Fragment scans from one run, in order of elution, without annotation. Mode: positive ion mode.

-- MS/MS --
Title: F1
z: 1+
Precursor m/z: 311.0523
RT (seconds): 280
Mass       I(rel) %
56.9653    17
80.9482    41
82.9452    11
84.9602    83
90.9770    57
96.9220    18
98.9755    19
102.9703   10
107.9668   41
110.9753   12
173.0205   10
177.0903   12
186.9229   11
204.9320   10
206.1174   28
214.9170   11
218.8679   19
224.9889   21
225.9969   15
232.9274   16
233.9942   13
238.0979   16
250.9382   11
251.9505   14
253.0734   13
254.0943   27
266.0942   11
269.1168   78
281.1166   16
281.9427   10
283.1319   35
284.1274   100
284.1552   11
284.9172   11
297.0630   15
309.2031   10

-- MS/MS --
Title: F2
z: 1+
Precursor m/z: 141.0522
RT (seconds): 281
Mass       I(rel) %
56.9429    10
56.9655    8
57.9355    14
59.9309    7
68.9433    6
68.9827    5
70.9808    9
72.9377    13
74.9314    3
82.0142    5
84.9601    22
86.9931    3
88.9530    12
88.9908    4
90.9036    3
90.9480    3
90.9798    4
92.9499    3
96.9630    3
97.9692    3
98.9615    9
98.9756    3
100.0245   4
100.9570   4
106.9438   3
108.9903   5
110.0087   6
113.9637   20
114.9564   7
115.9642   5
116.9720   100
118.9674   50
121.0163   6
125.9721   3
127.0345   3
128.0191   9

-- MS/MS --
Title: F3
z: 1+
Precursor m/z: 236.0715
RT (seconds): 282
Mass       I(rel) %
56.9655    12
70.9809    6
84.9601    100
90.9770    16
98.9192    6
98.9756    7
100.9913   32
102.9706   10
107.9669   20
115.0068   12
116.9859   4
119.0017   8
128.9859   7
133.0171   19
146.9961   5
149.0109   9
157.0171   4
158.9964   9
175.0275   23
176.8933   4
177.0068   11
179.1063   5
188.9554   5
191.0587   5
193.0382   13
194.9055   4
203.0225   24
204.8890   3
204.9295   4
216.9503   28
217.9513   5
218.9477   6
219.0999   6
220.9811   4
221.0330   14
222.8986   7

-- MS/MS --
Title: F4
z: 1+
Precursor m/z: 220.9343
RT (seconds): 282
Mass       I(rel) %
56.9655    11
70.9809    6
82.9453    7
84.9601    66
90.9770    100
98.9756    8
100.9913   26
102.9705   5
115.0067   11
116.9860   4
117.0422   8
119.0016   7
128.9859   5
133.0171   18
133.0371   18
146.0687   9
148.9896   3
157.0172   4
158.9961   8
160.0844   8
161.0125   3
161.0922   3
174.9900   8
175.0275   21
176.1156   4
177.0067   9
187.0448   5
189.0063   3
189.0425   6
192.9107   3
193.0382   11
194.9046   3
203.0223   19
205.0559   5
207.0528   4
219.1738   15

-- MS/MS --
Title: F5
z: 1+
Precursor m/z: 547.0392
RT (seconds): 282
Mass       I(rel) %
80.9483    27
82.9454    12
90.9771    17
107.9670   18
220.9345   7
282.9037   4
338.9807   3
340.9965   4
347.0062   3
356.9910   6
359.0069   20
360.0103   3
375.0021   34
376.0039   6
377.0172   100
377.0665   4
378.0196   19
386.9988   2
391.0351   3
393.0124   13
394.0172   5
395.0278   29
396.0303   5
400.0343   3
405.0121   6
417.0100   3
426.9965   5
433.0050   3

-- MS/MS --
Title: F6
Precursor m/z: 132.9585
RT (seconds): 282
Mass       I(rel) %
56.9429    8
56.9655    6
57.9355    7
59.9309    5
67.9354    5
68.9433    18
68.9827    100
69.9433    5
69.9834    13
72.9377    8
73.0140    7
74.9381    4
74.9533    6
82.0143    8
83.9302    6
84.9380    11
84.9601    89
86.9931    49
87.9937    7
91.0244    5
98.9756    14
100.0246   6
101.0086   40
101.9501   12
102.0093   6
102.9481   5
104.9634   5
105.0035   11
114.9564   4
115.9641   4
116.9519   5
116.9718   12
118.9428   6
118.9674   18
119.0189   58
120.0196   9

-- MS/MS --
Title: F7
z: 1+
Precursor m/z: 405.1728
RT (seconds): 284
Mass       I(rel) %
64.9777    5
73.9167    3
80.9483    85
82.9453    24
90.9770    56
96.9219    5
107.9671   44
123.9410   6
139.9424   3
175.7943   3
204.9321   5
220.9341   13
232.9283   6
241.0023   4
250.9386   3
278.8919   4
303.0190   3
331.0280   4
344.9678   7
359.0233   5
359.9555   4
362.9779   13
375.0020   4
377.0221   7
387.9509   4
394.8670   4
405.1720   100

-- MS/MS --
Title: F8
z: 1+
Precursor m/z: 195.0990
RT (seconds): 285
Mass       I(rel) %
56.9655    28
72.9377    21
84.9601    79
88.9688    10
89.9401    18
90.9480    23
98.9756    100
98.9856    13
100.9912   26
101.9500   20
104.9636   44
105.9349   27
114.9563   24
116.9521   24
116.9858   45
118.9789   10
119.0015   19
131.0014   79
132.9579   37
134.9733   10
134.9964   14
138.0662   21
144.9918   20
145.9662   23
146.9963   13
149.0119   97
149.9607   32
150.9689   34
162.9693   12
163.0024   13
163.9751   16
164.9839   12
166.9848   22
167.0224   16
177.0067   52
180.9592   16

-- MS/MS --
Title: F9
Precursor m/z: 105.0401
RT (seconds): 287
Mass       I(rel) %
55.9351    13
56.9429    13
56.9655    39
57.9355    3
58.9433    7
58.9985    4
67.9355    5
68.9827    21
69.9835    3
70.9809    18
70.9983    9
71.9524    13
72.9377    77
73.0140    3
74.9315    3
74.9533    4
75.9458    3
77.0089    3
83.0258    4
84.9601    100
85.9458    2
85.9635    5
86.9530    4
86.9642    2
86.9931    20
88.0046    23
88.9529    6
88.9911    4
89.0087    3
90.9480    15
91.0243    4
91.9406    4
92.0309    2
97.0098    10
102.9480   7
102.9705   5

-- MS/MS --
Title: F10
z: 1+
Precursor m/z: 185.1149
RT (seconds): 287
Mass       I(rel) %
56.9655    4
72.9377    5
75.9458    4
84.9601    28
88.9530    14
90.9482    5
93.9562    5
101.9501   100
102.9481   5
102.9694   4
104.9484   14
104.9634   8
105.0338   13
106.0369   4
106.9434   3
106.9639   21
107.9599   7
108.9592   6
109.9588   7
114.9564   4
116.9859   4
119.9604   28
122.9294   5
132.9581   4
133.9759   6
134.9587   5
137.9708   9
138.0065   3
151.9865   10
152.9518   6
152.9689   9
154.9649   4
169.0009   4
170.9624   6
183.1113   8
185.1146   26

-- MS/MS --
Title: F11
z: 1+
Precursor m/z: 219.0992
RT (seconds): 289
Mass       I(rel) %
56.9655    9
80.9484    5
82.9454    29
84.9601    54
90.9770    100
98.9757    8
100.9913   23
102.9704   5
115.0067   8
117.0425   14
119.0017   5
128.9856   5
130.9789   14
132.9582   6
133.0171   13
133.0372   30
146.0688   14
148.9895   22
155.0699   6
158.9964   7
160.0843   14
174.9899   5
175.0024   5
175.0275   18
176.1159   6
177.0067   6
187.0448   16
189.0433   5
190.9999   7
191.0856   5
193.0384   6
203.0226   16
205.0553   13
205.1580   5
217.1048   6
219.0992   9

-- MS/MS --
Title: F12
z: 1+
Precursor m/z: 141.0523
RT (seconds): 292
Mass       I(rel) %
55.9351    7
56.9429    49
56.9655    12
57.9355    11
68.9433    10
68.9828    8
70.9807    9
72.9377    72
74.9315    9
74.9533    10
82.0142    9
84.9601    41
86.9932    7
88.9325    7
88.9530    22
90.9036    21
90.9481    19
90.9799    13
93.0129    10
97.9691    12
100.0246   7
104.9635   13
108.9903   9
111.0234   31
113.0191   7
113.9638   100
114.9563   7
116.9720   79
118.9432   7
118.9674   36
121.0166   10
122.9296   7
125.0389   65
127.0345   7
128.0192   18
131.9743   12

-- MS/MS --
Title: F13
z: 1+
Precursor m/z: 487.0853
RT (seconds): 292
Mass       I(rel) %
71.9776    4
80.9483    100
82.9454    36
82.9993    6
84.9462    6
90.9770    77
96.9218    8
102.0916   42
107.9670   75
111.1404   6
123.9402   8
133.0592   5
158.9635   8
184.1692   17
185.0413   22
220.9337   33
282.9039   16
283.7744   6
300.9148   8
302.1950   9
324.0212   13
325.0301   24
359.0042   7
368.6697   6
374.9985   7
377.0175   23
393.0151   7
395.0287   9
398.0872   6
485.3593   14
487.0849   19

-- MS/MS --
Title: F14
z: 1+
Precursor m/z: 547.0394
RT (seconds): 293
Mass       I(rel) %
80.9483    35
82.9456    10
90.9770    16
96.9220    4
104.9924   2
107.9668   24
123.9406   2
129.8921   2
130.0483   2
140.0432   2
158.9653   2
202.0965   2
220.9342   3
291.2737   2
340.9980   6
347.0052   3
356.9919   5
359.0061   18
375.0025   30
376.0037   6
377.0173   100
378.0205   14
393.0157   12
395.0280   26
396.0319   3
399.0016   2
405.0086   4
407.0118   2
419.0280   3
426.9943   4
427.9833   3
492.3381   2
516.2394   2

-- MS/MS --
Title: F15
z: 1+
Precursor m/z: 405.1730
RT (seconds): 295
Mass       I(rel) %
80.9483    73
82.9454    16
84.9603    4
90.9770    42
107.9670   34
185.0812   4
220.9338   11
301.3397   3
331.0273   5
344.9661   19
345.9740   4
347.0378   5
347.0826   4
359.0225   6
359.9534   7
362.9793   21
372.9644   5
373.9698   5
377.0339   8
387.9482   6
390.9742   8
405.1722   100

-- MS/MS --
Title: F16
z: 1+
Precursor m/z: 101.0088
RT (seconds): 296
Mass       I(rel) %
55.0550    3
56.9655    27
59.0498    3
68.9827    20
69.0340    3
69.9834    2
70.9423    2
70.9809    4
71.9525    13
72.9376    5
79.0184    3
83.0260    2
83.0860    2
83.9302    5
84.9601    100
86.9931    13
87.9940    2
98.9756    3

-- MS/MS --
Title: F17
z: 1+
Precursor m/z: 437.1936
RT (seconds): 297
Mass       I(rel) %
80.9484    100
82.9453    16
90.9771    85
96.9222    11
107.9670   82
149.0190   5
158.9636   8
216.9220   5
220.9348   17
234.9897   8
282.9064   9
307.1167   5
392.8735   4
437.1948   15

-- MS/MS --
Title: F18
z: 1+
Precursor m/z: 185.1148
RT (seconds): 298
Mass       I(rel) %
71.9297    5
72.9376    10
84.9601    27
88.9529    11
88.9686    5
89.9404    10
90.9481    11
101.9501   100
102.9481   9
104.9484   12
104.9634   18
105.0337   23
106.9435   5
106.9638   18
107.9509   8
107.9595   7
108.9591   6
109.9587   7
119.9505   4
119.9603   25
122.9292   7
132.9582   7
133.9760   6
134.9584   4
137.9707   10
140.9401   7
141.9701   6
150.9691   6
151.9864   5
152.9697   7
154.9649   4
169.9243   5
170.9742   7
183.0804   4
183.1102   9
185.1146   36

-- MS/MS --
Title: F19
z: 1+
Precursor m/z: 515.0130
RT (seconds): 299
Mass       I(rel) %
80.9483    24
82.9452    8
85.0287    5
90.9770    16
97.0285    3
107.9670   25
127.0389   3
158.9633   5
182.0326   4
191.0388   4
226.9508   3
254.0530   3
263.0596   5
272.0651   5
278.8906   2
338.9818   2
340.9959   5
347.0070   6
353.0896   3
356.9923   4
359.0066   23
360.0089   2
375.0018   32
376.0044   7
377.0171   100
378.0213   15
393.0117   17
394.0155   3
395.0283   31
396.0284   4
405.0121   5
433.0027   2
462.8911   2

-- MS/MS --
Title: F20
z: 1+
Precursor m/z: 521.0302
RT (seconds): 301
Mass       I(rel) %
73.0474    2
80.9483    18
82.9452    5
90.9770    12
96.9223    2
104.9923   3
107.9670   20
116.9922   5
167.0544   4
220.9342   3
221.0029   3
282.9053   2
299.0608   6
300.0616   2
344.9976   100
346.0011   19
347.0109   7
485.3555   3

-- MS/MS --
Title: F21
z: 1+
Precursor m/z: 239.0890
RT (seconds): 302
Mass       I(rel) %
55.9350    3
56.9653    5
57.0704    4
80.9482    4
81.0702    4
84.9601    100
88.9784    5
90.9769    34
95.0856    4
100.9911   4
101.9499   4
102.9703   6
104.9924   4
105.0336   5
107.9671   13
133.0170   3
174.9899   4
175.0274   4
192.9106   5
196.9318   4
197.8909   5
198.8737   5
203.0221   3
204.8886   5
205.9178   4
206.9215   5
208.9530   6
219.8975   5
220.9045   5
221.9307   4
222.8988   8
223.9282   13
224.9265   30
224.9655   6
226.9279   6
239.0883   85

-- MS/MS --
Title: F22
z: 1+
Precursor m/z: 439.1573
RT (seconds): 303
Mass       I(rel) %
51.0498    2
80.9483    32
82.9454    15
90.9770    43
96.9218    4
98.9190    3
107.9670   29
117.9799   2
129.1020   2
158.9638   9
234.9888   4
350.1107   2
439.1567   100

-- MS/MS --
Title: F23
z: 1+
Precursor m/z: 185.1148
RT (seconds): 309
Mass       I(rel) %
71.9300    7
72.9377    16
84.9602    26
88.9530    14
88.9690    8
89.9402    15
90.9034    6
90.9481    19
101.9501   100
102.9480   10
104.9483   9
104.9636   32
105.0338   32
106.9637   15
107.9510   7
107.9598   6
108.9589   7
117.9347   6
119.9505   7
119.9603   26
122.9294   16
122.9738   7
132.9583   11
133.9760   7
137.9708   9
138.0066   6
140.9399   14
141.9702   12
150.9688   8
151.9862   11
152.9406   8
152.9694   7
169.9246   6
170.9731   12
183.1104   6
185.1149   38

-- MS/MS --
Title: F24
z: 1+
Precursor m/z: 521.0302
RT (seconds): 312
Mass       I(rel) %
73.0473    2
80.9483    18
82.9452    6
85.0285    2
90.9769    14
91.0577    5
102.0915   2
104.9927   3
107.9670   18
116.9922   2
149.0449   2
167.0551   7
220.9339   5
221.0023   3
280.2826   2
299.0608   8
300.0622   4
301.0603   2
344.9979   100
345.0409   3
346.0019   17
347.0110   7
485.3587   4

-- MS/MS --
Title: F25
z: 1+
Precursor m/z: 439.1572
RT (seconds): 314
Mass       I(rel) %
80.9484    32
82.9453    9
84.9599    2
90.9770    33
102.9385   2
107.9671   28
158.9640   10
207.0643   3
234.9893   3
276.8956   2
281.0739   3
285.8410   3
308.8081   5
439.1566   100

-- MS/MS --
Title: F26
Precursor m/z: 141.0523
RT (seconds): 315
Mass       I(rel) %
53.0391    4
55.9351    6
56.9429    47
70.9803    3
71.9298    6
72.9377    75
73.9455    5
74.0969    5
74.9533    10
82.0141    3
84.9601    17
86.9528    4
88.9325    7
88.9530    8
89.9403    8
90.9036    30
90.9480    17
90.9800    5
92.9006    7
93.0130    5
97.9690    14
102.9479   5
104.9635   12
105.9348   3
108.9903   6
111.0234   12
111.9684   4
113.9637   100
116.9724   4
118.9431   4
121.0163   5
122.9296   10
125.0388   25
128.0191   6
130.9663   6
131.9742   9

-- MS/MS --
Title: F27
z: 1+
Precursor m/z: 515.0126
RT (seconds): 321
Mass       I(rel) %
80.9483    22
82.9453    5
85.0286    4
90.9768    14
107.9671   25
117.0592   3
119.8556   3
158.9635   4
253.1569   4
285.7449   3
323.0175   5
340.9947   4
347.0085   3
353.0894   3
356.9890   3
359.0037   19
375.0034   31
376.0045   7
377.0170   100
378.0207   15
393.0130   15
395.0272   21
405.0122   4

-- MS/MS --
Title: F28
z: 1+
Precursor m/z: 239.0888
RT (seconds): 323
Mass       I(rel) %
55.9349    4
56.9655    6
57.0706    7
69.0702    3
72.9374    3
81.0701    4
84.9601    100
90.9477    4
90.9770    27
95.0857    4
100.9910   5
102.9705   8
105.0339   10
107.9668   6
109.1012   3
119.0491   6
183.9243   4
192.9099   3
196.9318   6
197.8905   7
198.8745   4
208.8826   6
208.9534   7
210.9471   3
215.9002   4
219.8977   4
220.9047   4
222.8978   4
223.9286   10
224.9267   73
224.9648   3
225.8847   3
225.9288   4
226.8929   7
226.9256   3
239.0883   60

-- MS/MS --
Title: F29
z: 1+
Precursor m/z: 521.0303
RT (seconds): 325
Mass       I(rel) %
73.0470    3
80.9483    16
81.9014    2
82.9454    6
85.0286    4
90.9769    12
91.0577    5
107.9669   15
116.9918   5
167.0555   6
172.9547   3
221.0034   7
221.9603   5
299.0614   14
300.0619   4
344.9980   100
346.0020   14
347.0129   5
422.1775   3

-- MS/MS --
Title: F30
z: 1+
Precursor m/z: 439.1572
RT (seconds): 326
Mass       I(rel) %
57.9424    3
68.9963    3
80.9483    26
82.9452    7
84.9598    5
90.9770    44
107.9668   29
119.0039   3
129.9968   4
142.9105   4
158.9634   9
225.0745   4
308.8070   5
318.7928   9
336.8024   11
439.1566   100

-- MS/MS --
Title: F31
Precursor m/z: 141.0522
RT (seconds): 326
Mass       I(rel) %
53.0392    3
54.9475    3
55.9351    5
56.9429    48
70.9423    3
71.9299    5
72.9377    70
73.9455    3
74.0968    6
74.9533    10
84.9601    9
86.9530    3
88.9325    6
88.9528    5
89.9402    8
90.9036    34
90.9481    17
90.9797    3
92.9006    7
93.0130    3
97.9690    17
99.9482    3
102.9480   4
104.9635   10
105.9352   3
108.9904   3
110.0087   3
111.0233   8
111.9684   4
113.9638   100
118.9428   5
122.9296   12
124.9265   3
125.0389   14
130.9662   7
131.9741   11

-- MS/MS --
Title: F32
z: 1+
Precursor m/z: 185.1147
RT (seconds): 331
Mass       I(rel) %
55.9351    10
71.9298    14
72.9376    32
84.9603    21
88.9532    9
88.9687    16
89.9403    30
90.9035    12
90.9480    36
101.9501   100
102.9480   16
104.9481   9
104.9635   60
105.0337   48
105.9349   18
106.9636   14
107.9507   14
107.9597   8
117.9348   9
119.9505   11
119.9603   26
122.9293   40
122.9736   10
132.9582   27
133.9757   10
134.9294   8
137.9709   10
140.9398   37
141.9703   20
150.9688   15
151.9860   11
152.9397   31
154.9367   11
170.9728   21
183.0802   8
185.1148   44

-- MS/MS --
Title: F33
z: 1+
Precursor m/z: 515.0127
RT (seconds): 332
Mass       I(rel) %
80.9482    24
85.0286    5
90.9769    12
99.9601    4
107.9670   25
253.1599   9
256.1530   5
272.0644   15
282.8128   5
323.0148   6
340.0761   5
347.0062   5
353.0921   6
356.9920   5
359.0062   25
375.0023   36
376.0056   6
377.0167   100
378.0199   16
393.0111   20
395.0276   28
443.7935   5

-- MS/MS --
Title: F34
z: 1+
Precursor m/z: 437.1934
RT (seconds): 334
Mass       I(rel) %
52.9101    14
57.0707    21
64.0020    15
80.9484    89
82.9449    24
84.9601    40
90.9771    94
98.9843    27
107.9671   100
234.9897   81
289.8323   21
318.7920   19
356.2825   19

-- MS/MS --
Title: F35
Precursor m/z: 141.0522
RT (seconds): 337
Mass       I(rel) %
53.0393    3
55.9350    5
56.9429    49
70.9420    2
71.9298    3
72.9376    64
73.9454    3
74.0969    5
74.9532    9
84.9600    7
86.9530    2
88.9324    6
88.9530    3
89.9402    7
90.9035    35
90.9479    15
92.9005    7
93.0130    3
95.0494    3
95.0857    3
97.9690    15
99.9482    3
102.9478   3
104.9635   9
108.9140   2
111.0233   6
111.9682   4
112.9559   2
113.9637   100
118.9425   3
122.9294   13
124.9259   3
125.0388   10
128.0191   2
130.9662   6
131.9740   10

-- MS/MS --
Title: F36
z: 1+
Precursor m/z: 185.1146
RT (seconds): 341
Mass       I(rel) %
55.9351    18
71.9298    17
72.9377    50
84.9601    33
88.9530    14
88.9687    13
89.9403    44
90.9036    24
90.9480    68
101.9501   100
102.9480   27
104.9636   74
105.0337   85
105.9350   18
106.0367   12
106.9638   16
107.9507   19
108.9591   12
109.9588   16
117.9348   12
118.9424   12
119.9503   16
119.9603   31
122.9294   62
122.9740   15
132.9582   39
134.9291   16
140.9397   64
141.9699   37
144.9967   16
150.9691   26
152.9401   47
154.9370   19
170.9728   37
183.0797   16
185.1145   60

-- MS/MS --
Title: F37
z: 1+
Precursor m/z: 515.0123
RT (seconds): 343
Mass       I(rel) %
80.9482    17
107.9667   14
111.1141   6
122.0855   6
166.9143   7
253.1600   8
272.0637   8
359.0070   19
375.0039   34
376.0056   9
377.0177   100
378.0200   14
393.0141   13
395.0277   18
417.0112   6

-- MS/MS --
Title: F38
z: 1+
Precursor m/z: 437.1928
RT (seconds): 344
Mass       I(rel) %
80.9483    68
82.9451    30
84.9601    78
90.9769    96
107.9669   100
121.1158   27
234.9902   65
275.2419   36
292.8367   33
334.8091   37
336.7998   37
437.1982   48

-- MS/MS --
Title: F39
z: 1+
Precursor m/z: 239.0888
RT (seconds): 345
Mass       I(rel) %
55.9351    7
56.9653    4
57.0706    7
69.0703    4
72.9377    6
81.0701    4
83.0858    4
84.9601    85
89.0598    5
89.9401    4
90.9479    6
90.9770    15
95.0858    6
100.9910   4
102.9703   5
105.0338   16
109.1011   4
113.9638   6
119.0488   4
183.9243   4
196.9315   5
197.8906   12
206.9154   7
208.8830   7
208.9551   6
215.9010   4
219.8974   7
221.9303   4
222.8960   3
223.9276   8
224.9267   100
225.8852   4
225.9293   6
226.8928   10
226.9254   5
239.0882   50

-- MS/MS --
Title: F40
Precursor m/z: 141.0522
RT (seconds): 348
Mass       I(rel) %
55.9350    6
56.9429    49
70.9423    2
71.9299    3
72.9376    64
73.9454    2
74.0969    4
74.9533    10
84.9601    4
86.9530    2
88.9324    8
89.9402    6
90.9036    32
90.9481    14
92.9006    8
95.0858    3
97.9690    16
99.9482    2
102.9478   3
104.9635   6
105.9349   2
108.9141   2
111.0235   4
111.9685   5
112.9559   3
113.9637   100
118.9426   5
122.9294   12
124.9265   3
125.0387   6
128.0192   2
130.9664   6
131.9742   10

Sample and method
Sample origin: Nelumbo nucifera
MS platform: Q Exactive
Study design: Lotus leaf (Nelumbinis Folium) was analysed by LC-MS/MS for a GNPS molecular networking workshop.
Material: leaf
Method: Q Exactive
Data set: Workshop molecular network
Keywords: Lotus leaf (Nelumbinis Folium), GNPS
